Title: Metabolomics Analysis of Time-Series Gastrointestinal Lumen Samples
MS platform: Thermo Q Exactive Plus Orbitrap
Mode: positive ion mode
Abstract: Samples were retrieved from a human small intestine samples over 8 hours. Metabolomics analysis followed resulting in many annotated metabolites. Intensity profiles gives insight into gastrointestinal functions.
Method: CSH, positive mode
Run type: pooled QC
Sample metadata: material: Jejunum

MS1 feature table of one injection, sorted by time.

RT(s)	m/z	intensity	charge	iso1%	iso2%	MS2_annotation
193	416.3388	2.3e8	1	26	4	C23H46NO5+
193	421.2938	2.0e8	1	25	4
193	339.2908	2.6e7	1	23	3	C21H39O3+
193	437.2680	5.1e6	1	25	7
193	845.5965	1.5e6	1	53	21
193	140.0687	1.2e6	-	-	-
193	1225.8906	1.2e6	1	82	-
193	444.3700	9.1e6	1	31	5
193	489.2817	4.3e6	1	29	-
193	149.0239	3.1e6	-	-	-	C8H5O3+
193	500.4328	1.3e6	1	35	-
193	486.4172	9.9e5	1	27	-
195	436.3439	1.4e7	1	29	5
195	130.1596	4.9e6	-	-	-	C8H20N+
196	478.3911	6.0e6	1	32	6	C29H52NO4+
196	492.4067	4.2e6	1	31	6
196	464.3753	1.3e6	1	25	-
196	310.3118	9.1e5	1	20	-
197	236.1686	9.1e5	1	10	-
198	327.2284	6.5e6	1	20	3
198	186.0589	4.4e6	1	8	-
198	362.2381	1.5e6	1	21	-
198	603.4686	1.4e6	1	35	-
198	379.3198	2.9e6	1	25	-
198	130.1597	2.7e6	-	-	-	C8H20N+
198	236.0727	2.7e6	1	9	6
198	140.0688	1.1e6	-	-	-
198	149.0240	5.4e6	-	-	-	C8H5O3+
199	381.2991	6.9e6	1	24	4
199	449.2868	2.4e6	-	-	-
202	130.1596	5.2e6	-	-	-	C8H20N+
202	336.3276	9.1e5	1	25	-	C22H41NO [M+H]+
210	391.2858	1.8e8	1	26	4
210	436.3437	9.9e7	1	30	5
210	149.0239	3.7e7	1	9	1	C8H5O3+
210	413.2678	3.7e7	1	27	4
210	478.3910	3.3e7	1	34	6	C29H52NO4+
210	492.4066	2.5e7	1	32	6
210	803.5468	1.7e7	1	51	14
210	464.3753	6.0e6	1	35	7
210	435.3235	4.3e6	-	-	-
210	279.1602	3.5e6	1	18	-
210	429.2418	2.6e6	1	26	8
210	798.5916	1.6e6	1	44	-
210	422.3280	1.5e6	1	28	-	C25H44NO4+
210	450.3594	1.4e6	1	23	-
210	121.0289	9.7e5	-	-	-
210	167.0344	9.5e5	-	-	-
211	610.4339	1.8e6	1	41	12	C34H60NO8+
212	371.3171	3.9e6	1	24	-	Di(2-ethylhexyl) adipate, C22H42O4 [M+H]+
212	388.3438	9.6e5	1	22	-
212	416.3751	3.3e6	1	27	-
213	360.3274	1.5e6	1	25	-	C24H42NO+
214	636.4629	2.9e6	1	35	8	C33H67NO8P+
219	368.4266	2.2e6	1	28	-
220	141.0010	4.9e6	-	-	-
225	149.0240	4.7e6	-	-	-	C8H5O3+
225	382.3807	1.4e6	1	24	-
225	476.3309	1.1e6	1	31	-
225	546.4095	9.2e5	1	42	-
225	338.3431	5.0e7	1	24	3	C22H44NO+
225	360.3251	2.3e7	1	24	3
225	675.6791	9.8e6	1	49	12	C44H87N2O2+
225	383.4011	3.5e6	1	28	2
225	697.6612	3.5e6	1	45	13
229	141.0010	4.8e6	-	-	-
230	141.0010	5.2e6	-	-	-
234	740.5257	3.3e6	1	45	12	C41H75NO8P+
234	419.3173	2.5e6	1	30	4
234	297.2802	1.8e6	1	23	-
236	441.2992	1.1e6	1	27	-
241	939.5999	2.0e6	1	57	19
241	955.5742	1.2e6	1	68	23
241	934.6447	9.9e5	1	72	30
245	599.4307	2.3e6	1	39	8
245	388.3588	1.6e6	1	28	-	C26H46NO+
249	716.5254	2.0e6	1	37	9
256	149.0239	1.2e6	-	-	-	C8H5O3+
260	439.3797	4.6e6	1	30	4	C27H51O4+
260	474.4173	1.3e7	1	30	5	DG 24:0, C27H52O5 [M+NH4]+
260	257.2122	4.6e6	1	15	-	C15H29O3+
261	479.3726	2.9e7	1	31	5
261	935.7565	7.9e6	1	57	18	C54H104NaO10+
261	502.4485	7.7e6	1	32	6
261	558.5116	2.1e6	1	36	-
261	149.0239	1.8e6	-	-	-	C8H5O3+
261	547.3604	1.6e6	1	28	-
261	544.4959	1.5e6	1	31	7
261	495.3466	1.5e6	1	29	-
261	457.3905	9.4e5	1	29	-
261	141.0010	5.4e6	-	-	-
266	141.0010	4.8e6	-	-	-
266	731.5963	9.5e5	1	53	15	C44H79N2O6+
268	149.0239	1.4e6	-	-	-	C8H5O3+
271	141.0010	5.2e6	1	8	-
273	736.5365	9.7e5	1	47	-
275	714.5703	2.9e6	1	43	14
275	731.5964	9.5e5	1	54	12
279	780.5572	2.3e6	1	44	-	C44H78NO8P [M+H]+
281	149.0239	1.4e6	-	-	-	C8H5O3+
281	413.2678	4.9e6	1	26	-
284	141.0010	4.9e6	-	-	-
284	782.5729	1.6e6	1	51	13
288	756.5572	3.1e6	1	46	11	PC 34:3, C42H78NO8P [M+H]+
289	703.5777	1.6e6	1	43	11
293	376.3970	1.7e6	1	33	6
293	828.5552	9.6e5	1	59	-
294	806.5732	2.0e7	1	49	18	C46H81NO8P+
294	706.5410	8.1e6	1	40	10	PC 30:0, C38H76NO8P [M+H]+
294	716.5701	6.7e6	1	45	11	HexCer 34:1;O3, C40H77NO9 [M+H]+
294	738.5521	3.2e6	1	48	12
294	782.5729	3.1e6	1	47	14
294	149.0239	2.2e6	1	11	-	C8H5O3+
294	698.5594	2.2e6	1	34	11	HexCer 34:2;O2, C40H75NO8 [M+H]+
296	369.3530	9.1e6	1	29	4	C27H45+
297	141.0010	5.2e6	-	-	-
298	732.5568	7.9e6	1	42	11
298	226.9523	1.4e6	-	-	-
302	782.5729	1.8e7	1	50	13
302	804.5550	2.4e6	1	44	-
304	149.0239	1.4e6	-	-	-	C8H5O3+
305	808.5898	1.5e6	1	56	15
306	848.5421	1.3e6	1	42	-
308	780.5543	7.8e6	1	42	-	C42H80NNaO8P+
308	717.5932	1.2e8	1	45	11
308	758.5723	9.5e7	1	48	13	C42H81NO8P+
308	739.5751	1.9e7	1	47	9	C40H81N2O6P [M+Na]+
308	807.5634	1.9e6	-	-	-
308	760.0646	1.8e6	1	39	-
308	1497.1399	1.3e6	1	90	43
308	179.3949	1.3e6	-	-	-
308	740.0766	1.2e6	1	23	-
308	1456.1606	1.1e6	1	100	41
308	184.0741	1.0e6	-	-	-
308	189.6395	1.0e6	-	-	-
310	536.1674	2.7e6	1	48	31
312	149.0239	1.5e6	-	-	-	C8H5O3+
317	784.5887	6.8e6	1	51	13
323	413.2678	4.5e6	1	27	5
324	149.0239	1.6e6	-	-	-	C8H5O3+
326	478.3910	3.8e6	-	-	-	C29H52NO4+
326	397.3843	3.0e6	1	34	-
326	772.5883	1.4e6	1	45	-	C43H82NO8P [M+H]+
326	717.5935	1.2e6	1	42	15
327	226.9523	1.5e6	-	-	-
331	141.0010	5.2e6	-	-	-
331	795.5157	1.2e6	1	43	14
331	540.5372	9.6e5	1	46	-	C34H70NO3+
332	436.3438	7.0e6	1	29	5
332	734.5724	6.3e6	1	49	11
332	773.5334	3.8e6	1	44	11
332	796.6097	2.1e6	1	46	15
332	149.0239	2.0e6	-	-	-	C8H5O3+
332	632.5276	1.5e6	1	40	11	DG 36:5, C39H66O5 [M+NH4]+
333	579.5369	2.3e7	1	42	9	C37H71O4+
333	768.5780	2.0e7	1	45	11	PG 34:0, C40H79O10P [M+NH4]+
333	751.5515	5.5e6	1	44	11
333	1502.0961	9.5e5	1	86	39
334	492.4424	2.2e6	1	29	6	C31H58NO3+
335	1194.8235	2.1e6	1	79	36
335	1222.8526	1.2e6	1	72	32
335	760.5883	7.0e7	1	47	13	C42H82NO8P [M+H]+
337	782.5702	7.1e6	1	47	13
337	850.5583	1.6e6	1	48	16
339	810.6045	2.1e6	1	43	20	C46H84NO8P [M+H]+
343	560.5037	1.8e6	1	42	7
343	538.5216	1.4e6	1	36	-	Cer 34:1;O2, C34H67NO3 [M+H]+
346	786.6043	9.3e6	1	48	14	C44H85NO8P+
346	413.2678	5.1e6	-	-	-
346	808.5863	9.3e5	1	44	-
348	149.0239	1.4e6	-	-	-	C8H5O3+
348	610.1869	1.5e6	1	58	41
352	587.3404	1.3e6	1	47	-
354	149.0239	1.4e6	-	-	-	C8H5O3+
354	414.2712	1.4e6	-	-	-
354	613.4829	1.1e6	1	42	7
356	537.3969	1.8e6	1	33	-
356	226.9523	1.5e6	-	-	-
358	149.0239	1.4e6	-	-	-	C8H5O3+
359	678.5695	1.9e6	1	47	14	C41H76NO6+
360	639.4987	2.9e6	1	42	9
361	149.0239	1.4e6	-	-	-	C8H5O3+
362	685.4380	1.5e7	1	48	11
362	575.5228	9.7e5	-	-	-
362	1347.8867	4.2e6	1	90	-
363	663.4564	1.7e8	1	46	11
363	764.5768	1.1e8	1	50	13
363	750.5613	1.1e8	1	52	14
363	1342.9320	1.1e7	1	92	48
363	736.5454	1.0e7	1	53	13
363	778.5928	5.7e6	1	57	16
363	141.0009	5.6e6	-	-	-
363	1372.9699	2.3e6	-	-	-
363	165.8609	1.8e6	2	10	-
363	711.5238	1.6e6	1	18	-
363	1413.0092	1.2e6	-	-	-
363	165.8654	1.1e6	2	14	-
363	191.1406	1.1e6	-	-	-
363	187.6368	1.1e6	-	-	-
363	1325.9049	1.0e6	1	108	46
363	680.4827	8.6e7	1	48	11
363	552.5370	9.9e6	1	37	8	Cer 35:1;O2, C35H69NO3 [M+H]+
363	534.5263	4.3e6	1	39	-	Cer 35:1;O2, C35H69NO3 [M+H-H2O]+
364	1370.9630	5.1e6	1	89	-
364	1349.8942	2.0e6	-	-	-
364	327.0792	1.6e6	1	18	-
364	1414.0138	1.2e6	1	49	-
365	708.5142	7.2e7	1	49	11
365	707.4938	4.5e6	-	-	-
365	767.5864	3.3e6	-	-	-
365	753.5713	3.0e6	-	-	-
365	694.4976	1.9e6	-	-	-
365	721.5097	1.8e6	-	-	-
365	635.5462	1.6e6	-	-	-
365	1236.9680	1.3e6	1	85	37
365	722.5291	1.2e6	1	36	-
366	131.1629	9.2e5	-	-	-
366	574.5193	2.5e6	-	-	-
366	701.4122	1.2e6	1	46	16
371	634.5432	4.1e6	1	40	10	C39H72NO5+
371	639.4985	2.4e6	1	40	11
371	149.0239	1.5e6	-	-	-	C8H5O3+
374	413.2677	5.6e6	-	-	-
374	149.0239	1.5e6	-	-	-	C8H5O3+
377	149.0239	1.5e6	-	-	-	C8H5O3+
377	788.6198	1.3e6	1	52	-	C44H87NO8P+
377	563.4670	1.0e6	1	39	8
381	589.4827	3.1e6	1	38	8
381	149.0239	1.5e6	-	-	-	C8H5O3+
382	684.2058	1.2e6	1	64	55
383	720.5566	8.4e6	1	42	10	PE 34:0, C39H78NO8P [M+H]+
383	665.5144	1.3e6	1	47	8
383	742.5386	1.3e6	1	46	-
383	764.5208	1.0e6	1	48	-
385	141.0010	5.7e6	1	7	-
386	615.4985	5.9e6	1	39	8
386	610.5431	2.4e6	1	44	-
386	590.5168	1.6e6	1	46	-	C37H68NO4+
386	595.4722	1.5e6	1	46	9
386	214.1001	1.0e6	-	-	-
386	618.5486	1.0e6	1	39	14
386	631.4725	9.7e5	1	39	-
393	636.5589	3.3e7	1	43	11	DG 36:3, C39H70O5 [M+NH4]+
393	641.5141	3.0e7	1	43	10
393	664.5905	1.3e7	1	44	11
393	657.4882	2.8e6	1	42	-
393	720.6528	2.8e6	1	45	12
393	706.6371	2.4e6	1	44	11
393	437.3472	2.0e6	-	-	-
393	601.5210	1.9e6	1	50	11	C39H70O5 [M+H-H2O]+
393	149.0239	1.8e6	-	-	-	C8H5O3+
393	1260.0385	1.2e6	1	93	28
393	619.5309	9.6e5	1	34	-
397	149.0239	1.6e6	-	-	-	C8H5O3+
398	413.2679	5.5e6	1	27	-
405	629.5144	1.1e6	1	43	10
408	214.1025	1.2e6	1	11	-
412	149.0240	1.9e6	-	-	-	C8H5O3+
412	553.4615	5.3e6	1	39	-
412	569.4356	3.4e6	1	39	11
412	226.9523	1.7e6	-	-	-
413	158.0277	1.7e7	-	-	-
413	141.0010	5.6e6	-	-	-
413	475.4166	3.4e6	1	35	7
413	632.6005	1.9e6	-	-	-
413	531.4793	9.2e5	-	-	-
414	548.5061	4.3e7	1	39	8	C35H66NO3+
414	576.5377	1.3e7	1	41	9
414	149.0240	1.8e6	-	-	-	C8H5O3+
414	618.5847	1.7e6	1	49	12
414	419.3536	1.2e6	1	33	-
415	633.6039	9.6e5	1	24	-
418	591.4983	2.6e6	1	37	8
418	149.0239	1.6e6	-	-	-	C8H5O3+
419	622.5456	2.3e6	1	38	9
421	617.5141	1.3e7	1	42	10
421	436.3438	6.5e6	-	-	-
421	633.4882	1.2e6	1	41	13
421	758.2250	1.1e6	1	68	54
421	1212.0399	1.0e6	1	79	39
422	612.5587	8.9e6	1	43	9	DG 34:1, C37H70O5 [M+NH4]+
422	577.5209	1.3e6	1	41	9	C37H69O4+
422	696.6527	9.9e5	1	47	12
422	682.6372	9.4e5	1	45	13
423	141.0009	5.8e6	1	8	-
423	214.1018	1.1e6	-	-	-
424	149.0239	1.9e6	1	12	-	C8H5O3+
425	638.5747	9.5e7	1	43	10	DG 36:2, C39H72O5 [M+NH4]+
425	643.5297	3.2e7	1	43	10
425	666.6061	2.4e7	1	44	11
425	339.2906	6.7e6	1	22	3	C21H39O3+
425	659.5041	2.2e6	1	40	-
425	621.5476	2.1e6	-	-	-
425	694.6372	1.9e6	1	46	-
425	665.5858	9.1e5	-	-	-
425	603.5368	9.3e6	1	41	9	C39H71O4+
426	708.6530	5.1e6	1	53	12
426	1264.0704	3.8e6	1	90	40
426	159.6406	9.4e5	-	-	-
426	722.6686	6.1e6	1	52	-
426	711.5175	1.5e6	-	-	-
427	149.0239	2.0e6	-	-	-	C8H5O3+
430	149.0240	2.1e6	-	-	-	C8H5O3+
437	149.0239	1.5e6	-	-	-	C8H5O3+
442	631.5300	1.6e6	1	40	12
444	149.0239	1.7e6	-	-	-	C8H5O3+
448	149.0239	1.7e6	-	-	-	C8H5O3+
454	850.6785	9.7e5	1	53	18
454	680.5853	1.5e6	1	47	13
454	685.5408	1.5e6	1	50	14
455	141.0010	5.6e6	-	-	-
456	149.0240	1.7e6	-	-	-	C8H5O3+
458	619.5301	1.7e6	1	40	12
461	645.5458	4.6e6	1	43	9
461	149.0240	1.7e6	-	-	-	C8H5O3+
461	640.5904	1.6e6	1	41	9	DG 36:1, C39H74O5 [M+NH4]+
464	647.4618	3.4e6	1	41	11
464	671.5617	1.3e6	1	34	-
467	214.1020	9.4e5	-	-	-
470	369.3530	1.2e6	1	31	-	C27H45+
470	619.5087	1.9e6	1	47	10
470	149.0239	1.5e6	-	-	-	C8H5O3+
473	149.0239	1.7e6	-	-	-	C8H5O3+
473	131.1634	9.0e5	-	-	-
476	214.1022	1.0e6	-	-	-
478	214.0858	2.4e6	-	-	-
482	158.0277	1.6e7	-	-	-
490	214.1012	1.0e6	1	12	-
496	647.5614	2.0e6	1	41	11
502	214.1026	1.1e6	1	10	-
503	149.0239	1.8e6	-	-	-	C8H5O3+
509	149.0239	1.6e6	-	-	-	C8H5O3+
517	149.0239	1.8e6	-	-	-	C8H5O3+
523	141.0009	5.5e6	-	-	-
524	149.0239	1.8e6	-	-	-	C8H5O3+
525	214.1014	9.2e5	-	-	-
527	214.1019	1.0e6	1	11	-
527	131.1633	9.2e5	-	-	-
533	214.1019	1.0e6	-	-	-
535	149.0239	1.7e6	-	-	-	C8H5O3+
537	149.0239	1.8e6	-	-	-	C8H5O3+
541	214.1017	1.1e6	-	-	-
545	149.0239	2.0e6	-	-	-	C8H5O3+
557	149.0239	1.9e6	-	-	-	C8H5O3+
559	158.0277	1.7e7	-	-	-
561	149.0239	1.9e6	-	-	-	C8H5O3+
561	214.1023	1.1e6	1	10	-
569	149.0239	2.0e6	-	-	-	C8H5O3+
569	771.6084	1.4e6	1	56	20
569	766.6531	1.0e6	1	63	-
571	885.6773	1.1e6	1	70	22
573	214.1021	9.7e5	-	-	-
575	776.6819	2.1e6	1	52	14
575	771.7266	1.4e6	1	50	17
576	149.0239	1.9e6	-	-	-	C8H5O3+
577	131.1634	9.9e5	-	-	-
578	149.0239	1.9e6	-	-	-	C8H5O3+
578	214.1023	1.2e6	-	-	-
581	149.0239	2.1e6	-	-	-	C8H5O3+
583	214.1025	9.4e5	-	-	-
584	131.1634	1.0e6	-	-	-
584	158.0277	1.7e7	-	-	-
584	149.0239	2.1e6	-	-	-	C8H5O3+
586	149.0239	2.1e6	-	-	-	C8H5O3+
587	131.1629	1.0e6	-	-	-
592	149.0239	2.1e6	-	-	-	C8H5O3+
602	149.0239	2.0e6	-	-	-	C8H5O3+
603	429.2418	1.2e6	-	-	-
606	149.0240	2.1e6	-	-	-	C8H5O3+
608	214.1019	1.1e6	-	-	-
611	159.0117	1.6e6	-	-	-
613	149.0240	2.3e6	-	-	-	C8H5O3+
617	903.7454	1.8e6	1	57	20
618	149.0239	2.5e6	-	-	-	C8H5O3+
626	131.1634	9.2e5	-	-	-
630	413.2678	9.3e6	1	27	-
630	149.0239	2.7e6	-	-	-	C8H5O3+
631	671.5768	1.5e6	1	52	-
637	874.7898	3.1e6	1	66	22
637	879.7452	2.9e6	1	62	21
637	777.6401	1.9e6	1	49	18
637	772.6846	1.5e6	1	52	16
637	984.8998	1.2e6	1	68	29
638	141.0010	5.8e6	-	-	-
638	900.8055	6.6e6	1	63	28
638	905.7608	6.1e6	1	64	19
638	928.8369	1.6e6	1	67	27
638	970.8844	1.4e6	1	73	20	C62H116NO6+
638	921.7350	1.0e6	1	65	-
643	777.6401	2.2e6	1	57	18
643	772.6847	1.3e6	1	63	15
647	214.1021	1.2e6	-	-	-
656	131.1633	1.1e6	-	-	-
657	881.7607	3.8e6	1	66	18	C55H102O6 [M+Na]+
657	946.8840	2.0e6	1	70	21
657	960.8992	1.5e6	1	69	23
658	141.0009	5.9e6	1	7	-
658	850.7897	1.5e6	1	69	21
658	876.8054	9.2e6	1	66	23	TG 52:2, C55H102O6 [M+NH4]+
658	149.0239	2.7e6	-	-	-	C8H5O3+
